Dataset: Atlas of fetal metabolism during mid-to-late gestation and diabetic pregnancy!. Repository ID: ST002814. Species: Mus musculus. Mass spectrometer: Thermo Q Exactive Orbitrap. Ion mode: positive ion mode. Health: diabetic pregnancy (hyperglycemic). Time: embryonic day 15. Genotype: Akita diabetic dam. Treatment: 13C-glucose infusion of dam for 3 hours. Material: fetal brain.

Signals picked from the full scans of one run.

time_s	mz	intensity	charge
239	174.0757	4.2e4	-
239	207.1127	3.8e4	-
239	336.1912	3.7e4	-
239	91.0540	3.3e4	-
239	333.1105	3.2e4	-
239	652.3745	3.0e4	-
239	357.1646	2.9e4	-
239	171.1374	2.7e4	-
239	77.0384	2.6e4	-
239	380.1903	2.6e4	-
239	229.2352	2.5e4	-
239	297.1641	2.3e4	-
239	269.1490	2.2e4	-
239	365.2061	2.2e4	-
239	170.0922	1.9e4	-
239	158.1396	1.8e4	-
239	297.1440	1.7e4	-
239	276.1433	1.7e4	-
239	149.0806	1.6e4	-
239	151.1116	1.6e4	-
239	143.1178	1.6e4	-
239	118.0686	1.4e4	-
239	174.1274	1.2e4	-
239	200.1832	1.1e4	-
242	212.0117	8.7e4	-
242	212.1053	8.3e4	-
242	212.1747	8.2e4	-
242	210.0499	7.3e4	-
242	166.1010	6.1e4	-
242	244.0629	3.6e4	-
242	447.3577	3.5e4	-
242	166.0547	3.4e4	-
242	278.1865	3.2e4	-
242	120.0456	3.1e4	-
242	144.0812	3.1e4	-
242	327.1546	2.6e4	-
242	548.2953	2.6e4	-
242	107.0493	2.4e4	-
242	196.0802	2.4e4	-
242	158.0644	1.8e4	-
242	120.0766	1.6e4	-
242	437.1686	1.5e4	-
242	189.0867	1.4e4	-
242	517.2013	1.3e4	-
242	172.1096	1.3e4	-
246	148.1330	6.5e4	-
246	240.1420	6.4e4	-
246	113.0348	5.0e4	-
246	227.1385	4.6e4	-
246	382.1995	4.1e4	-
246	472.1803	3.8e4	-
246	114.0984	3.7e4	-
246	352.1228	3.3e4	-
246	208.1176	2.7e4	-
246	316.1610	2.7e4	-
246	158.0962	2.4e4	-
246	120.1156	2.4e4	-
246	169.1334	1.5e4	-
246	421.1365	1.3e4	-
246	104.0989	1.1e4	-
249	166.0306	2.0e5	1
249	184.1176	9.5e4	-
249	166.1066	9.0e4	-
249	212.0148	8.2e4	-
249	189.0730	5.4e4	-
249	245.0763	4.7e4	-
249	478.1453	4.3e4	-
249	302.1588	3.8e4	-
249	246.1332	2.7e4	-
249	139.0977	2.3e4	-
249	329.0833	2.0e4	-
249	175.1075	1.9e4	-
249	150.0760	1.9e4	-
249	274.1753	1.8e4	-
249	104.0427	1.7e4	-
249	164.0739	1.6e4	-
249	104.0597	1.4e4	-
252	212.0623	1.2e5	-
252	212.1771	8.3e4	-
252	258.0804	7.1e4	-
252	252.1243	6.5e4	-
252	159.0624	4.8e4	-
252	255.1337	3.2e4	-
252	330.0588	2.8e4	-
252	247.0917	2.6e4	-
252	269.0737	2.5e4	-
252	101.0600	2.5e4	-
252	298.1660	2.2e4	-
252	203.1024	2.2e4	-
252	164.0372	2.0e4	-
252	201.1231	1.8e4	-
252	168.1226	1.8e4	-
252	251.1277	1.6e4	-
255	119.0703	1.1e5	-
255	158.0810	7.9e4	-
255	137.0025	5.1e4	-
255	250.1042	5.0e4	-
255	176.0915	5.0e4	-
255	200.1278	4.1e4	-
255	254.1397	4.0e4	-
255	208.0983	2.6e4	-
255	362.1192	2.3e4	-
255	271.1394	2.0e4	-
255	180.1017	1.9e4	-
258	148.0965	1.1e5	-
258	137.0880	7.4e4	-
258	231.1075	7.0e4	-
258	168.0765	4.2e4	-
258	137.0511	4.1e4	-
258	154.0721	3.4e4	-
258	253.1286	2.8e4	-
258	137.0378	2.0e4	-
258	362.0849	1.3e4	-
261	138.0427	1.2e5	-
261	200.2370	1.1e5	1
261	212.0841	1.1e5	-
261	212.0589	9.2e4	-
261	267.1333	5.9e4	-
261	601.3331	4.9e4	-
261	298.1850	3.9e4	-
261	129.1024	3.5e4	-
261	350.1437	3.0e4	-
261	212.1362	2.9e4	-
261	144.1207	2.8e4	-
261	275.1593	2.4e4	-
261	384.1754	2.0e4	-
261	178.0859	1.9e4	-
265	221.1037	2.5e5	-
265	132.0942	1.0e5	-
265	198.0870	8.9e4	-
265	132.1227	8.8e4	-
265	132.0923	7.5e4	-
265	132.0900	7.0e4	-
265	186.0870	6.7e4	-
265	197.9805	5.5e4	-
265	215.0939	5.2e4	-
265	176.0656	5.2e4	-
265	132.0791	5.1e4	-
265	307.1505	4.8e4	-
265	324.1281	4.2e4	-
265	161.0919	3.9e4	-
265	184.0599	3.7e4	-
265	210.0788	3.6e4	-
265	273.0835	3.5e4	-
265	233.1127	3.4e4	-
265	221.0917	3.3e4	-
265	133.0878	2.6e4	-
265	212.1113	2.5e4	-
265	133.0654	2.5e4	-
265	232.1287	2.3e4	-
265	372.1482	2.3e4	-
265	325.1698	2.2e4	-
265	438.1955	2.0e4	-
265	618.3897	2.0e4	-
268	132.0975	2.4e5	-
268	370.2327	2.3e5	1
268	350.1911	1.8e5	1
268	192.0651	1.4e5	-
268	132.0816	1.2e5	-
268	231.0734	1.1e5	-
268	165.0859	9.2e4	-
268	307.0925	8.0e4	-
268	353.2011	7.5e4	1
268	352.1976	5.9e4	-
268	420.1785	5.3e4	-
268	175.9985	5.3e4	-
268	173.1282	5.0e4	-
268	285.1108	4.5e4	-
268	416.2048	4.5e4	-
268	263.1959	4.4e4	-
268	136.0755	4.3e4	-
268	322.1600	4.2e4	-
268	387.0854	3.8e4	-
268	269.1366	3.7e4	-
268	409.0672	3.6e4	-
268	197.1128	3.3e4	-
268	212.0535	2.8e4	-
268	131.0532	2.5e4	-
268	364.1352	2.2e4	-
268	74.0970	2.0e4	-
268	256.0962	1.8e4	-
268	110.0715	1.7e4	-
268	318.1307	1.5e4	-
271	132.1070	2.1e5	-
271	76.0762	1.2e5	-
271	345.1296	1.1e5	1
271	175.0014	1.1e5	-
271	243.0857	6.1e4	-
271	132.1103	6.0e4	-
271	242.0824	5.8e4	-
271	197.0778	4.4e4	-
271	300.1201	3.2e4	-
271	257.0528	2.7e4	-
271	144.0556	2.4e4	-
271	144.1472	2.3e4	-
271	206.0895	2.3e4	-
271	377.1172	2.1e4	-
271	268.1874	1.8e4	-
271	268.2561	1.8e4	-
271	325.1426	1.6e4	-
271	86.1055	1.4e4	-
274	132.0865	1.9e5	-
274	241.0789	1.7e5	-
274	204.0933	1.5e5	-
274	200.1756	1.2e5	-
274	204.1098	1.1e5	-
274	85.0281	1.1e5	-
274	204.1026	7.2e4	-
274	244.0889	6.8e4	-
274	204.1069	6.3e4	-
274	295.0655	6.1e4	-
274	145.0493	5.8e4	-
274	190.0820	4.8e4	-
274	312.1103	4.5e4	-
274	184.0603	2.8e4	-
274	444.2692	2.6e4	-
274	455.2221	2.2e4	-
274	141.1131	2.2e4	-
274	100.1122	2.1e4	-
274	427.1810	2.0e4	-
274	206.1703	1.9e4	-
274	394.1881	1.8e4	-
274	190.1174	1.7e4	-
274	86.1179	1.5e4	-
277	205.1207	1.3e5	-
277	187.1074	1.2e5	-
277	102.0664	7.7e4	-
277	122.0691	7.0e4	-
277	206.1394	6.8e4	-
277	413.1402	4.4e4	-
277	366.2107	2.9e4	-
277	444.2369	2.9e4	-
277	86.0757	1.5e4	-
280	202.1184	9.1e4	-
280	87.1002	7.9e4	-
280	164.0915	7.3e4	-
280	514.3111	6.8e4	-
280	217.1178	6.6e4	-
280	121.0582	3.6e4	-
280	227.0422	3.1e4	-
280	106.0865	2.4e4	-
280	325.1781	1.5e4	-
283	320.1807	1.7e5	1
283	186.1122	1.5e5	-
283	118.0684	1.4e5	-
283	130.0498	1.4e5	-
283	205.1212	1.2e5	-
283	132.1086	1.0e5	-
283	491.2523	1.0e5	-
283	204.1041	9.5e4	-
283	150.0505	8.9e4	-
283	280.1382	7.9e4	-
283	204.1428	6.6e4	-
283	204.1384	5.9e4	-
283	132.1147	4.7e4	-
283	206.2102	4.2e4	-
283	204.1475	4.0e4	-
283	191.1024	2.9e4	-
283	206.1112	2.4e4	-
283	351.2116	2.3e4	-
286	150.1059	1.5e5	-
286	132.1125	9.0e4	-
286	209.0683	6.1e4	-
286	204.0796	4.8e4	-
286	119.1234	3.7e4	-
286	172.0399	3.3e4	-
286	155.0447	3.1e4	-
286	195.1221	2.1e4	-
290	211.0685	2.0e5	-
290	204.1347	1.9e5	-
290	150.0658	1.6e5	-
290	150.0772	1.6e5	-
290	132.1062	1.5e5	-
290	193.0945	1.2e5	-
290	194.0220	6.5e4	-
290	388.1889	6.4e4	-
290	150.0830	6.0e4	-
290	102.0549	5.3e4	-
290	292.1494	4.4e4	-
290	119.1031	4.4e4	-
290	418.1373	4.0e4	-
290	321.2010	3.9e4	-
290	170.0420	3.2e4	-
290	405.1570	2.9e4	-
290	128.0706	2.7e4	-
290	281.1409	2.7e4	-
290	413.3722	2.4e4	-
290	250.0917	2.3e4	-
290	166.0528	2.2e4	-
293	269.0873	2.4e5	1
293	204.0479	1.1e5	-
293	291.0693	1.0e5	-
293	338.1369	9.6e4	-
293	400.1818	5.1e4	-
293	172.0601	4.7e4	-
293	307.0430	4.4e4	-
293	336.1916	2.6e4	-
296	118.0765	2.4e5	-
296	150.0374	2.2e5	-
296	235.1646	2.0e5	-
296	118.0797	1.4e5	-
296	151.0550	7.8e4	-
296	252.1620	6.6e4	-
296	227.0634	5.5e4	-
296	150.0708	5.4e4	-
296	354.1317	4.1e4	-
296	201.1957	3.6e4	-
296	288.1909	3.1e4	-
296	129.0659	2.7e4	-
296	227.1133	2.5e4	-
299	243.0525	1.8e5	-
299	118.0508	1.6e5	-
299	119.0161	1.0e5	-
299	136.0424	9.7e4	-
299	118.0754	9.2e4	-
299	205.0636	6.1e4	-
299	375.2014	5.8e4	-
299	205.1064	5.4e4	-
299	393.1760	4.3e4	-
299	354.1472	4.1e4	-
299	336.1755	4.0e4	-
299	372.1499	3.7e4	-
299	150.0477	3.5e4	-
299	363.1408	3.4e4	-
299	249.0603	3.4e4	-
299	206.0666	2.3e4	-
302	473.1768	1.1e5	1
302	159.0914	1.0e5	-
302	150.0530	8.4e4	-
302	205.1758	7.1e4	-
302	170.0597	7.0e4	-
302	341.1347	6.9e4	-
302	176.1391	5.8e4	-
302	308.1594	5.0e4	-
302	404.9843	3.7e4	-
302	150.0320	2.9e4	-
302	100.1123	2.1e4	-
302	213.1594	2.1e4	-
302	299.3048	1.7e4	-
305	192.1591	2.0e5	-
305	132.0654	1.5e5	-
305	144.0805	1.5e5	1
305	212.0596	1.2e5	-
305	147.0762	9.9e4	-
305	114.0551	9.8e4	-
305	138.0363	5.6e4	-
305	111.0555	5.0e4	-
305	176.1279	4.7e4	-
305	106.0500	4.5e4	-
305	443.2276	4.3e4	-
305	409.1712	3.3e4	-
305	142.0860	2.6e4	-
305	208.0917	2.5e4	-
308	205.0818	1.4e5	1
308	184.0713	1.1e5	-
308	138.0117	6.3e4	-
308	138.0723	5.9e4	-
308	509.1145	4.0e4	-
308	182.0480	3.7e4	-
308	406.1807	3.6e4	-
308	154.9899	3.5e4	-
308	310.1751	3.3e4	-
311	245.1602	1.9e5	1
311	261.1438	1.2e5	-
311	261.0839	7.2e4	-
311	645.1050	6.9e4	-
311	366.1303	6.8e4	-
311	201.1285	6.5e4	-
311	483.1181	6.4e4	-
311	119.0703	5.7e4	-
311	295.1283	4.9e4	-
311	201.0228	4.7e4	-
311	162.1122	4.6e4	-
311	139.0498	4.5e4	-
311	276.1951	4.3e4	-
311	410.1228	4.3e4	-
311	428.0797	4.2e4	-
311	191.0547	4.2e4	-
311	212.1082	4.1e4	-
311	244.0750	3.6e4	-
311	613.1716	3.4e4	-
311	212.1360	3.3e4	-
311	232.1175	3.1e4	-
311	420.1962	3.0e4	-
311	165.0308	2.6e4	-
311	275.1594	2.3e4	-
311	134.1003	2.3e4	-
311	207.1236	2.2e4	-
311	139.0522	2.1e4	-
311	177.1119	1.5e4	-
314	213.1229	2.1e5	1
314	371.1568	1.5e5	-
314	279.0289	1.3e5	-
314	239.0076	1.2e5	-
314	445.0598	1.1e5	-
314	212.1036	8.8e4	-
314	197.0580	8.5e4	-
314	327.0071	8.0e4	-
314	192.0499	7.5e4	-
314	301.0106	6.9e4	-
